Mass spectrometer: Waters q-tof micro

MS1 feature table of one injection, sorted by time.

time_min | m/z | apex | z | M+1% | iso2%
9.06 | 882.807 | 1.1e4 | 1 | 67 | 28
9.06 | 903.737 | 3.7e3 | 1 | 68 | 35
9.06 | 887.758 | 3.2e3 | 1 | 76 | 19
9.06 | 909.820 | 1.7e3 | - | - | -
9.06 | 1066.961 | 1.6e3 | - | - | -
9.07 | 1029.980 | 1.6e3 | - | - | -
9.07 | 1010.861 | 4.2e3 | 1 | 47 | -
9.07 | 1003.938 | 2.3e3 | 1 | 65 | -
9.07 | 969.868 | 2.0e3 | - | - | -
9.08 | 722.509 | 2.2e3 | - | - | -
9.08 | 1036.888 | 1.6e3 | - | - | -
9.08 | 983.841 | 6.7e3 | 1 | 66 | 31
9.09 | 1004.938 | 1.9e3 | 1 | 41 | -
9.09 | 967.867 | 7.5e3 | 1 | 73 | -
9.11 | 936.895 | 7.4e3 | 1 | 62 | 23
9.11 | 957.826 | 3.5e3 | 1 | 56 | -
9.11 | 977.922 | 1.6e3 | 1 | 55 | -
9.11 | 985.855 | 1.4e3 | - | - | -
9.11 | 941.849 | 3.6e3 | 1 | 66 | -
9.12 | 1003.927 | 1.4e3 | - | - | -
9.12 | 301.141 | 1.8e3 | - | - | -
9.14 | 1002.941 | 1.5e3 | - | - | -
9.16 | 326.377 | 1.4e3 | - | - | -
9.17 | 941.826 | 1.4e3 | - | - | -
9.17 | 181.032 | 1.4e3 | - | - | -
9.18 | 925.863 | 1.7e3 | - | - | -
9.18 | 976.928 | 1.8e3 | - | - | -
9.19 | 1148.031 | 2.1e3 | - | - | -
9.19 | 920.900 | 1.5e3 | 1 | 87 | -
9.19 | 992.942 | 5.1e3 | 1 | 38 | -
9.19 | 978.936 | 3.6e3 | 1 | 38 | -
9.19 | 977.925 | 3.0e3 | - | - | -
9.19 | 1141.946 | 1.4e3 | - | - | -
9.19 | 1070.986 | 1.4e3 | 1 | 28 | -
9.20 | 1147.033 | 2.8e3 | - | - | -
9.20 | 1042.974 | 7.5e3 | 1 | 84 | 34
9.20 | 894.882 | 1.4e3 | - | - | -
9.21 | 1125.979 | 1.9e3 | 1 | 75 | -
9.21 | 1073.941 | 1.4e3 | - | - | -
9.21 | 1121.022 | 4.5e3 | 1 | 84 | 37
